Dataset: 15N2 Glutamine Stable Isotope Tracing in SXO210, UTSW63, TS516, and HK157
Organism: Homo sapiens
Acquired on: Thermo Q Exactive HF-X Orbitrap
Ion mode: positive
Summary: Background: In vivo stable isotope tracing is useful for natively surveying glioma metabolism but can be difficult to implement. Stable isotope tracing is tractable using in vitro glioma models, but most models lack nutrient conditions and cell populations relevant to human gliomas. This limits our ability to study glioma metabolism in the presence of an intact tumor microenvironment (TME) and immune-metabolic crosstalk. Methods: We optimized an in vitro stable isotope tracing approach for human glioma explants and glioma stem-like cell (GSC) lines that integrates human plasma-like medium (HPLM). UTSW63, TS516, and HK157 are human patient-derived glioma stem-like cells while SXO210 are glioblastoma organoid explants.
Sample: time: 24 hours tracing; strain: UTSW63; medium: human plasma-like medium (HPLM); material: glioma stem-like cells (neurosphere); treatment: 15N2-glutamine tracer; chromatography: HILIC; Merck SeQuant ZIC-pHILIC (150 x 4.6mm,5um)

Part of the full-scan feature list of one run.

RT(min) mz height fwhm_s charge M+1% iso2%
6.19 195.011 4.2e4 6 - - -
6.19 277.013 4.2e4 7 - - -
6.19 150.976 4.0e4 5 - - -
6.19 281.007 3.3e4 8 - - -
6.19 236.037 2.8e4 5 - - -
6.19 403.178 2.8e4 34 - - -
6.19 220.970 2.3e4 12 - - -
6.19 164.118 2.3e4 16 - - -
6.21 194.022 3.6e4 8 - - -
6.21 274.273 2.1e4 27 - - -
6.21 246.889 2.0e4 23 - - -
6.23 104.052 2.9e4 8 - - -
6.23 225.042 2.6e4 49 - - -
6.23 149.045 2.2e4 6 - - -
6.23 287.016 2.1e4 9 - - -
6.25 168.945 7.8e4 32 - - -
6.25 118.126 6.2e4 14 - - -
6.25 119.119 3.3e4 15 - - -
6.25 216.867 2.8e4 37 - - -
6.27 290.883 6.6e4 29 - - -
6.27 234.917 6.5e4 27 - - -
6.27 252.170 6.3e4 18 - - -
6.27 360.954 4.7e4 18 - - -
6.27 249.001 3.8e4 29 - - -
6.27 272.125 3.1e4 7 - - -
6.27 342.908 2.3e4 15 - - -
6.27 322.908 2.1e4 13 - - -
6.29 250.891 1.7e5 30 - - -
6.29 112.099 6.4e4 8 - - -
6.29 282.838 5.7e4 28 - - -
6.29 72.044 3.6e4 9 - - -
6.29 356.854 3.3e4 19 - - -
6.29 146.081 3.3e4 21 - - -
6.29 250.948 2.2e4 27 - - -
6.29 367.816 2.1e4 28 - - -
6.30 162.129 5.6e4 14 - - -
6.30 165.090 3.2e4 22 - - -
6.30 150.026 3.2e4 23 - - -
6.30 139.017 2.8e4 46 - - -
6.30 196.952 2.7e4 23 - - -
6.30 105.995 2.5e4 20 - - -
6.30 359.027 2.4e4 56 - - -
6.30 338.805 2.3e4 20 - - -
6.30 228.006 2.2e4 19 - - -
6.30 298.812 2.2e4 9 - - -
6.30 302.969 2.2e4 27 - - -
6.32 167.048 2.8e5 34 - - -
6.32 194.117 2.7e5 27 - - -
6.32 118.146 1.6e5 12 - - -
6.32 202.969 7.9e4 32 - - -
6.32 118.127 5.1e4 16 - - -
6.32 133.133 4.5e4 6 - - -
6.32 332.893 3.3e4 18 - - -
6.32 364.841 3.1e4 12 - - -
6.32 118.112 2.2e4 7 - - -
6.32 426.983 2.1e4 11 - - -
6.32 332.053 2.0e4 12 - - -
6.34 200.893 1.2e5 56 - - -
6.34 260.905 4.8e4 25 - - -
6.34 348.868 4.3e4 22 - - -
6.34 274.909 4.1e4 16 - - -
6.34 282.896 3.5e4 20 - - -
6.34 115.086 3.0e4 14 - - -
6.34 309.125 2.6e4 8 - - -
6.34 224.037 2.1e4 12 - - -
6.36 176.875 1.9e5 59 - - -
6.36 353.115 1.1e5 9 - - -
6.36 388.802 3.9e4 47 - - -
6.36 304.898 3.4e4 6 - - -
6.36 149.059 2.7e4 21 - - -
6.36 352.967 2.6e4 19 - - -
6.38 184.919 1.3e5 55 - - -
6.38 372.829 5.3e4 20 - - -
6.38 375.097 3.3e4 9 - - -
6.38 248.004 3.1e4 16 - - -
6.38 294.928 2.9e4 11 - - -
6.38 226.987 2.7e4 22 - - -
6.38 144.895 2.3e4 29 - - -
6.40 302.915 3.1e4 22 - - -
6.40 73.076 2.9e4 41 - - -
6.40 408.878 2.2e4 9 - - -
6.42 268.863 2.5e4 27 - - -
6.44 162.013 5.5e4 9 - - -
6.44 165.011 3.2e4 55 - - -
6.44 146.018 3.0e4 42 - - -
6.44 165.054 2.8e4 7 - - -
6.44 179.035 2.5e4 11 - - -
6.46 94.045 1.2e5 76 - - -
6.46 222.054 7.9e4 30 - - -
6.46 368.941 4.5e4 20 - - -
6.46 177.987 4.2e4 6 - - -
6.46 384.914 3.6e4 16 - - -
6.46 205.943 3.3e4 7 - - -
6.46 126.022 3.0e4 32 - - -
6.48 186.995 8.1e4 34 - - -
6.48 178.873 3.9e4 35 - - -
6.48 164.066 3.8e4 39 - - -
6.48 163.053 3.2e4 12 - - -
6.48 218.942 3.1e4 25 - - -
6.48 116.061 3.0e4 9 - - -
6.48 105.995 2.9e4 11 - - -
6.48 196.003 2.9e4 23 - - -
6.48 144.982 2.4e4 18 - - -
6.50 194.117 3.0e5 16 - - -
6.50 136.940 1.8e5 62 - - -
6.50 98.975 9.3e4 9 - - -
6.50 224.839 8.4e4 35 - - -
6.50 277.046 5.8e4 7 - - -
6.50 302.045 4.8e4 7 - - -
6.50 214.038 4.8e4 7 - - -
6.50 199.001 4.8e4 12 - - -
6.50 184.064 3.8e4 25 - - -
6.50 123.079 3.6e4 7 - - -
6.50 98.060 3.5e4 19 - - -
6.50 322.076 3.1e4 101 - - -
6.50 115.094 3.1e4 8 - - -
6.50 97.991 2.1e4 11 - - -
6.52 70.065 1.6e5 6 - - -
6.52 156.113 7.8e4 60 - - -
6.52 162.049 7.7e4 7 - - -
6.52 117.067 5.6e4 3 - - -
6.52 198.060 4.8e4 7 - - -
6.52 239.087 4.6e4 6 - - -
6.52 261.069 3.9e4 7 - - -
6.52 252.048 3.9e4 21 - - -
6.52 255.064 3.8e4 5 - - -
6.52 145.097 2.8e4 55 - - -
6.52 274.273 2.4e4 15 - - -
6.52 157.097 2.2e4 13 - - -
6.52 287.243 2.2e4 15 - - -
6.54 176.008 1.6e5 8 - - -
6.54 200.026 7.5e4 6 - - -
6.54 71.068 5.9e4 6 - - -
6.54 220.042 5.2e4 6 - - -
6.54 257.048 5.1e4 6 - - -
6.54 235.065 4.3e4 6 - - -
6.54 191.982 4.2e4 6 - - -
6.54 242.037 3.8e4 7 - - -
6.54 236.016 2.9e4 5 - - -
6.54 318.019 2.8e4 6 - - -
6.54 223.080 2.8e4 55 - - -
6.54 70.066 2.7e4 8 - - -
6.54 300.862 2.4e4 7 - - -
6.54 231.974 2.2e4 7 - - -
6.54 346.977 2.2e4 25 - - -
6.56 116.073 2.6e5 6 - - -
6.56 198.087 2.4e5 8 1 10 -
6.56 116.048 2.4e5 7 - - -
6.56 116.063 8.5e4 6 - - -
6.56 216.000 7.5e4 8 - - -
6.56 116.074 5.2e4 5 - - -
6.56 279.030 3.7e4 7 - - -
6.56 178.023 3.4e4 7 - - -
6.56 117.066 2.3e4 22 - - -
6.58 116.078 6.2e4 9 - - -
6.58 110.071 5.5e4 7 - - -
6.58 311.133 2.2e4 98 - - -
6.60 166.107 1.8e5 20 - - -
6.60 72.081 1.7e5 13 - - -
6.60 118.068 4.6e4 22 - - -
6.60 195.995 3.2e4 6 - - -
6.60 164.091 2.7e4 11 - - -
6.62 241.154 5.4e4 11 - - -
6.62 174.013 3.0e4 5 - - -
6.64 90.976 2.6e4 15 - - -
6.64 420.980 2.0e4 9 - - -
6.66 405.006 4.9e4 11 - - -
6.66 185.021 3.7e4 33 - - -
6.66 239.038 3.7e4 7 - - -
6.68 188.091 6.6e4 30 - - -
6.68 321.024 6.2e4 9 - - -
6.68 336.998 5.6e4 8 - - -
6.68 426.985 3.1e4 21 - - -
6.68 165.054 2.8e4 8 - - -
6.68 87.091 2.8e4 42 - - -
6.68 73.077 2.6e4 32 - - -
6.68 399.994 2.4e4 9 - - -
6.68 189.969 2.4e4 35 - - -
6.69 297.158 2.7e5 7 1 10 -
6.69 315.016 1.2e5 9 - - -
6.69 365.072 8.1e4 7 - - -
6.69 381.045 6.0e4 6 - - -
6.69 499.184 6.0e4 7 - - -
6.69 359.055 5.4e4 11 - - -
6.69 323.061 5.2e4 7 - - -
6.69 343.077 5.0e4 7 - - -
6.69 318.078 4.7e4 9 - - -
6.69 384.020 4.6e4 8 - - -
6.69 559.122 4.5e4 5 - - -
6.69 521.166 4.1e4 7 - - -
6.69 193.118 3.7e4 9 - - -
6.69 302.113 3.3e4 9 - - -
6.69 117.065 3.1e4 11 - - -
6.69 368.046 3.1e4 8 - - -
6.69 357.001 3.0e4 7 - - -
6.69 131.117 2.9e4 18 - - -
6.69 389.033 2.9e4 7 - - -
6.69 494.156 2.1e4 6 - - -
6.69 487.010 2.1e4 8 - - -
6.69 442.960 2.0e4 14 - - -
6.71 166.052 2.3e5 6 - - -
6.71 124.024 1.8e5 19 - - -
6.71 120.966 1.7e5 20 - - -
6.71 158.153 1.4e5 11 - - -
6.71 184.062 8.2e4 15 - - -
6.71 202.969 6.1e4 18 - - -
6.71 229.154 4.6e4 6 - - -
6.71 463.036 3.7e4 7 - - -
6.71 365.059 3.6e4 8 - - -
6.71 447.061 3.2e4 5 - - -
6.71 302.100 3.1e4 7 - - -
6.71 432.085 3.0e4 15 - - -
6.71 381.033 2.8e4 7 - - -
6.73 206.077 1.3e5 56 - - -
6.73 186.995 8.4e4 18 - - -
6.73 112.978 6.3e4 56 - - -
6.73 89.107 5.3e4 37 - - -
6.73 242.961 4.4e4 32 - - -
6.73 200.022 3.0e4 46 - - -
6.73 86.097 2.4e4 30 - - -
6.73 164.128 2.2e4 6 - - -
6.75 158.012 1.9e5 42 - - -
6.75 201.071 9.3e4 76 - - -
6.75 282.838 5.6e4 19 - - -
6.75 131.129 5.1e4 37 - - -
6.75 263.978 3.3e4 11 - - -
6.75 220.970 2.1e4 21 - - -
6.77 79.989 2.1e5 116 - - -
6.77 222.004 1.3e5 54 - - -
6.77 142.034 1.0e5 20 - - -
6.77 161.092 4.8e4 7 - - -
6.77 224.087 4.8e4 19 - - -
6.77 264.975 4.3e4 15 - - -
6.77 322.831 4.2e4 9 - - -
6.77 89.034 4.0e4 21 - - -
6.77 294.928 3.6e4 7 - - -
6.77 100.039 2.4e4 37 - - -
6.77 240.065 2.3e4 12 - - -
6.79 247.003 3.0e5 22 1 10 13
6.79 136.940 1.5e5 19 - - -
6.79 344.980 1.1e5 16 1 19 -
6.79 278.955 1.1e5 21 - - -
6.79 154.004 9.5e4 18 - - -
6.79 230.185 6.7e4 12 - - -
6.79 102.034 5.6e4 6 - - -
6.79 286.995 5.2e4 7 - - -
6.79 318.947 4.9e4 11 - - -
6.79 138.027 4.8e4 9 - - -
6.79 184.045 4.2e4 5 - - -
6.79 128.070 4.2e4 25 - - -
6.79 146.165 3.9e4 35 - - -
6.79 162.122 3.7e4 6 - - -
6.79 163.933 3.7e4 27 - - -
6.79 159.076 3.0e4 34 - - -
6.79 143.035 2.2e4 16 - - -
6.79 225.071 2.1e4 23 - - -
6.81 262.977 1.8e5 20 - - -
6.81 266.865 1.5e5 27 - - -
6.81 206.027 1.1e5 46 - - -
6.81 163.109 5.4e4 7 - - -
6.81 199.998 5.2e4 22 - - -
6.81 278.950 5.1e4 13 - - -
6.81 123.040 4.8e4 11 - - -
6.81 274.909 3.9e4 14 - - -
6.81 360.957 3.8e4 8 - - -
6.81 200.068 3.4e4 7 - - -
6.81 118.064 2.9e4 27 - - -
6.81 226.987 2.7e4 23 - - -
6.81 342.909 2.5e4 11 - - -
6.81 240.094 2.3e4 26 - - -
6.81 144.895 2.3e4 28 - - -
6.81 181.073 2.3e4 14 - - -
6.81 218.942 2.2e4 13 - - -
6.81 85.028 2.1e4 27 - - -
6.81 324.906 2.1e4 23 - - -
6.81 403.178 2.0e4 16 - - -
6.81 116.107 2.0e4 11 - - -
6.83 182.080 2.6e5 4 - - -
6.83 306.857 5.7e4 25 - - -
6.83 103.039 4.6e4 6 - - -
6.83 244.932 4.2e4 14 - - -
6.83 184.094 3.8e4 7 - - -
6.83 302.969 3.8e4 26 - - -
6.83 356.855 3.6e4 15 - - -
6.83 84.911 2.7e4 32 - - -
6.83 302.916 2.4e4 14 - - -
6.83 138.938 2.4e4 13 - - -
6.83 101.107 2.0e4 18 - - -
6.83 159.112 2.0e4 27 - - -
6.85 262.981 1.7e5 46 - - -
6.85 329.006 1.1e5 9 - - -
6.85 182.031 8.2e4 20 - - -
6.85 73.076 6.0e4 29 - - -
6.85 165.055 4.5e4 7 - - -
6.85 260.905 4.3e4 32 - - -
6.85 302.973 3.9e4 11 - - -
6.85 160.045 3.2e4 14 - - -
6.85 352.967 2.6e4 28 - - -
6.85 165.091 2.2e4 14 - - -
6.87 332.894 3.3e4 21 - - -
6.87 334.920 2.9e4 12 - - -
6.87 82.537 2.8e4 13 - - -
6.87 144.982 2.4e4 11 - - -
6.87 279.038 2.3e4 26 - - -
6.87 340.880 2.3e4 19 - - -
6.87 324.823 2.2e4 15 - - -
6.87 467.100 2.2e4 64 - - -
6.89 149.023 2.7e5 80 - - -
6.89 266.922 5.0e4 15 - - -
6.89 316.079 4.4e4 8 - - -
6.89 364.841 3.3e4 22 - - -
6.89 98.060 3.1e4 18 - - -
6.89 308.849 2.5e4 28 - - -
6.91 136.075 3.1e5 8 - - -
6.91 165.054 2.3e5 9 - - -
6.91 226.044 1.3e5 8 - - -
6.91 119.049 6.7e4 7 - - -
6.91 124.039 4.5e4 6 - - -
6.91 264.000 3.8e4 7 - - -
6.91 118.065 3.7e4 12 - - -
6.93 123.044 1.3e5 8 - - -
6.93 431.083 8.4e4 156 - - -
6.93 242.018 7.5e4 9 - - -
6.93 147.043 4.8e4 8 - - -
6.93 95.049 3.6e4 8 - - -
6.93 279.974 2.0e4 8 - - -
6.97 166.107 2.7e5 11 - - -
6.97 342.854 2.4e4 19 - - -
6.99 129.065 8.5e4 28 - - -
6.99 449.111 2.2e4 12 - - -
7.01 147.076 1.5e5 19 - - -
7.01 123.940 8.2e4 19 - - -
7.01 90.074 2.4e4 30 - - -
7.03 130.086 5.0e4 12 - - -
7.03 158.081 4.4e4 7 - - -
7.03 220.055 2.9e4 6 - - -
7.03 138.055 2.1e4 12 - - -
7.03 321.913 2.0e4 19 - - -
7.05 107.966 1.6e5 15 - - -
7.05 182.092 1.2e5 9 - - -
7.05 112.075 4.2e4 8 - - -
7.05 117.065 2.9e4 8 - - -
7.05 273.973 2.5e4 16 - - -
7.05 189.096 2.2e4 13 - - -
7.09 127.050 2.3e4 8 - - -
7.11 174.032 8.9e4 12 - - -
7.11 247.078 4.1e4 8 - - -
7.11 277.088 2.1e4 5 - - -
7.11 246.889 2.1e4 11 - - -
7.12 78.955 2.9e5 7 - - -
7.12 198.974 9.8e4 7 - - -
7.12 155.010 7.5e4 5 - - -
7.12 214.947 5.7e4 5 - - -
7.12 130.049 4.3e4 18 - - -
7.12 225.042 4.0e4 22 - - -
7.12 269.098 3.6e4 34 - - -
7.12 294.876 2.1e4 16 - - -
7.14 194.102 5.6e4 9 - - -
7.14 122.056 3.4e4 16 - - -
7.14 252.048 3.0e4 13 - - -
7.16 198.081 1.3e5 5 - - -
7.16 304.898 7.3e4 33 - - -
7.16 354.856 2.3e4 20 - - -
7.18 190.107 4.6e4 9 - - -
7.18 343.003 4.4e4 6 - - -
7.18 278.028 3.9e4 7 - - -
7.18 321.992 3.8e4 8 - - -
7.18 439.976 3.7e4 8 - - -
7.18 297.081 2.9e4 18 - - -
7.18 327.029 2.8e4 8 - - -
7.18 118.065 2.6e4 15 - - -
7.18 305.047 2.6e4 6 - - -
7.18 146.081 2.3e4 36 - - -
7.18 98.984 2.0e4 13 - - -
7.18 337.886 2.0e4 19 - - -
7.18 331.958 2.0e4 7 - - -
7.20 264.034 1.9e5 8 - - -
7.20 280.007 1.7e5 8 - - -
7.20 395.169 1.1e5 6 - - -
7.20 417.151 1.0e5 6 - - -
7.20 295.982 8.0e4 7 - - -
7.20 439.132 7.6e4 6 - - -
7.20 408.118 7.4e4 7 - - -
7.20 477.089 6.7e4 5 - - -
7.20 186.123 5.7e4 13 - - -
7.20 214.983 4.0e4 16 - - -
7.20 430.100 3.9e4 8 - - -
7.20 402.129 3.8e4 5 - - -
7.20 300.861 3.7e4 9 - - -
7.20 123.079 3.6e4 5 - - -
7.20 156.980 2.4e4 18 - - -
7.20 202.068 2.2e4 16 - - -
7.20 446.074 2.0e4 9 - - -
7.20 116.107 2.0e4 14 - - -
7.22 276.065 1.9e5 6 - - -
7.22 380.147 1.5e5 7 - - -
7.22 199.085 1.0e5 6 - - -
7.22 315.984 9.0e4 5 - - -
7.22 274.000 8.2e4 9 - - -
7.22 300.010 6.7e4 8 - - -
